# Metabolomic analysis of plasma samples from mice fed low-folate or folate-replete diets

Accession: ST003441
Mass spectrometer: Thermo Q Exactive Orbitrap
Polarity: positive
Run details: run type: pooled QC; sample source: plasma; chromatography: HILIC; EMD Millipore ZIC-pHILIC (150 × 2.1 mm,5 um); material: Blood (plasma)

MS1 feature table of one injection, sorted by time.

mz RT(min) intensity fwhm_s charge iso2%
234.149 4.47 5.7e4 16 - -
207.088 4.47 5.5e4 13 - -
143.107 4.47 4.9e4 29 - -
703.572 4.47 4.2e4 13 - -
125.082 4.49 6.1e4 47 - -
180.077 4.49 4.4e4 29 - -
84.056 4.49 4.1e4 15 - -
115.087 4.51 1.4e5 12 - -
91.054 4.51 5.1e4 12 - -
156.110 4.51 4.9e4 19 - -
296.149 4.51 4.2e4 18 - -
371.315 4.53 1.2e5 168 - -
176.083 4.53 1.1e5 18 - -
137.071 4.53 6.4e4 134 - -
111.117 4.53 6.0e4 112 - -
211.144 4.53 5.2e4 6 - -
82.065 4.53 5.2e4 27 - -
591.922 4.53 5.1e4 12 - -
97.101 4.53 4.8e4 10 - -
194.137 4.53 4.7e4 22 - -
131.034 4.55 1.3e5 21 - -
184.097 4.55 7.9e4 39 - -
135.144 4.55 7.8e4 47 - -
97.076 4.55 6.7e4 142 - -
133.101 4.55 5.9e4 111 - -
140.107 4.55 5.9e4 23 - -
155.118 4.55 5.4e4 11 - -
240.170 4.55 4.3e4 11 - -
90.055 4.55 3.9e4 37 - -
164.092 4.57 6.9e4 30 - -
596.878 4.57 6.7e4 104 - -
277.180 4.57 6.3e4 116 - -
144.102 4.57 5.9e4 17 - -
234.185 4.57 3.8e4 10 - -
171.076 4.59 1.6e5 25 - -
338.341 4.59 7.2e4 70 - -
189.123 4.59 6.1e4 8 - -
318.170 4.59 5.9e4 14 - -
438.378 4.59 5.8e4 65 - -
85.028 4.59 5.6e4 21 - -
538.013 4.59 4.8e4 22 - -
219.142 4.61 1.8e5 21 - -
198.074 4.61 1.5e5 14 - -
275.164 4.61 7.7e4 33 - -
181.097 4.61 5.7e4 40 - -
254.069 4.61 5.7e4 13 - -
211.108 4.61 4.4e4 19 - -
273.134 4.61 4.3e4 16 - -
202.107 4.63 1.3e5 27 - -
186.113 4.63 5.3e4 52 - -
242.100 4.65 2.1e5 24 - -
251.185 4.65 6.3e4 12 - -
176.030 4.65 5.7e4 19 - -
388.196 4.65 5.4e4 63 - -
396.168 4.65 4.9e4 37 - -
195.113 4.65 4.5e4 22 - -
330.203 4.65 4.5e4 19 - -
167.045 4.65 4.1e4 12 - -
325.154 4.67 1.3e5 18 - -
176.098 4.67 9.8e4 14 - -
115.063 4.67 9.3e4 19 - -
328.173 4.67 8.2e4 19 - -
177.089 4.67 7.2e4 18 - -
813.682 4.67 6.7e4 14 - -
122.071 4.67 6.5e4 24 - -
448.350 4.67 5.3e4 22 - -
234.149 4.67 5.3e4 8 - -
196.170 4.67 4.0e4 7 - -
223.096 4.67 3.8e4 8 - -
166.072 4.69 2.6e5 24 - -
131.090 4.69 1.4e5 25 - -
221.121 4.69 1.3e5 24 - -
215.139 4.69 7.3e4 51 - -
462.146 4.69 6.0e4 70 - -
168.077 4.69 5.1e4 10 - -
785.586 4.69 4.4e4 11 - -
137.046 4.69 4.4e4 8 - -
174.157 4.69 4.2e4 6 - -
212.081 4.71 1.4e5 33 - -
395.919 4.71 5.8e4 93 - -
277.094 4.71 5.0e4 11 - -
318.938 4.71 4.9e4 25 - -
194.081 4.71 3.9e4 19 - -
421.322 4.73 5.6e4 94 - -
207.088 4.73 5.3e4 11 - -
469.938 4.73 4.9e4 8 - -
165.091 4.73 4.0e4 22 - -
331.002 4.75 1.1e5 104 - -
243.149 4.75 8.4e4 188 - -
88.039 4.75 6.5e4 18 - -
195.138 4.75 4.8e4 7 - -
789.616 4.77 5.5e4 10 - -
116.034 4.77 4.9e4 13 - -
279.232 4.77 4.7e4 8 - -
273.144 4.77 4.6e4 5 - -
234.072 4.79 6.2e4 5 - -
328.202 4.79 5.7e4 5 - -
141.102 4.79 5.0e4 18 - -
212.061 4.79 4.4e4 8 - -
124.076 4.79 4.4e4 8 - -
137.082 4.81 6.2e4 23 - -
319.166 4.81 5.9e4 49 - -
258.153 4.81 5.6e4 45 - -
89.079 4.81 5.5e4 23 - -
254.175 4.81 4.9e4 10 - -
390.964 4.81 4.8e4 12 - -
273.134 4.81 4.4e4 8 - -
145.979 4.81 3.8e4 11 - -
125.036 4.83 5.5e4 28 - -
237.087 4.85 1.0e5 11 - -
154.097 4.85 5.5e4 14 - -
137.108 4.85 5.0e4 7 - -
252.159 4.85 5.0e4 6 - -
255.232 4.85 4.4e4 14 - -
110.060 4.85 4.1e4 43 - -
140.107 4.85 3.7e4 11 - -
336.193 4.87 9.6e4 174 - -
151.123 4.87 6.7e4 71 - -
422.184 4.87 6.4e4 43 - -
192.138 4.87 6.3e4 172 - -
125.083 4.87 5.1e4 18 - -
370.186 4.87 4.6e4 34 - -
212.013 4.89 1.7e5 18 - -
171.063 4.89 7.1e4 10 - -
240.123 4.89 6.7e4 133 - -
396.168 4.89 5.7e4 16 - -
438.378 4.89 5.3e4 29 - -
194.137 4.89 4.8e4 12 - -
195.113 4.89 4.2e4 19 - -
182.085 4.91 2.5e5 18 - -
135.107 4.91 1.5e5 16 - -
120.085 4.91 9.9e4 22 - -
181.053 4.91 9.8e4 18 - -
144.138 4.91 9.3e4 13 - -
146.118 4.91 8.9e4 25 - -
135.060 4.91 7.8e4 39 - -
144.081 4.91 7.0e4 22 - -
135.117 4.91 6.2e4 58 - -
122.096 4.91 6.0e4 37 - -
71.085 4.91 5.4e4 24 - -
127.148 4.91 4.2e4 14 - -
171.100 4.93 6.1e4 8 - -
77.038 4.93 5.9e4 19 - -
209.129 4.93 5.2e4 10 - -
132.102 4.93 5.1e4 24 - -
165.139 4.93 5.0e4 28 - -
210.899 4.93 4.7e4 19 - -
413.137 4.95 2.1e5 22 - -
138.055 4.95 1.4e5 43 - -
212.077 4.95 1.0e5 23 - -
207.113 4.95 8.5e4 27 - -
168.090 4.95 7.1e4 18 - -
167.045 4.95 6.1e4 40 - -
166.107 4.95 5.9e4 10 - -
210.186 4.95 5.1e4 45 - -
127.112 4.95 5.0e4 20 - -
398.850 4.95 4.4e4 19 - -
212.109 4.97 1.8e5 19 - -
158.090 4.97 1.4e5 23 - -
140.079 4.97 1.3e5 20 - -
120.076 4.97 1.2e5 13 - -
244.063 4.97 9.7e4 22 - -
91.054 4.97 9.5e4 31 - -
93.070 4.97 8.2e4 28 - -
170.081 4.97 6.4e4 18 - -
190.117 4.97 6.0e4 124 - -
251.185 4.97 5.8e4 13 - -
298.114 4.97 5.6e4 18 - -
397.915 4.97 5.6e4 16 - -
119.073 4.97 5.3e4 11 - -
234.185 4.97 5.2e4 18 - -
328.202 4.97 4.9e4 22 - -
184.133 4.97 4.6e4 8 - -
194.081 4.97 4.4e4 11 - -
293.174 4.97 3.9e4 8 - -
72.044 4.97 3.8e4 7 - -
213.094 4.99 2.7e5 11 - -
228.123 4.99 1.0e5 59 - -
181.122 4.99 6.9e4 31 - -
167.084 4.99 6.4e4 12 - -
416.028 4.99 5.3e4 30 - -
197.154 4.99 5.3e4 13 - -
872.767 4.99 5.0e4 14 - -
131.049 5.01 3.0e5 18 - -
548.297 5.01 1.4e5 18 1 -
220.077 5.01 9.3e4 17 - -
113.060 5.01 8.5e4 46 - -
257.165 5.01 7.7e4 153 - -
200.164 5.01 7.5e4 198 - -
182.118 5.01 6.3e4 24 - -
87.055 5.01 6.2e4 25 - -
785.586 5.01 5.8e4 24 - -
462.146 5.01 4.8e4 25 - -
247.226 5.01 4.6e4 11 - -
211.144 5.01 4.6e4 20 - -
212.177 5.03 1.9e5 35 - -
168.150 5.03 1.5e5 58 - -
404.218 5.03 8.2e4 29 - -
336.180 5.03 7.9e4 187 - -
332.185 5.03 7.7e4 28 - -
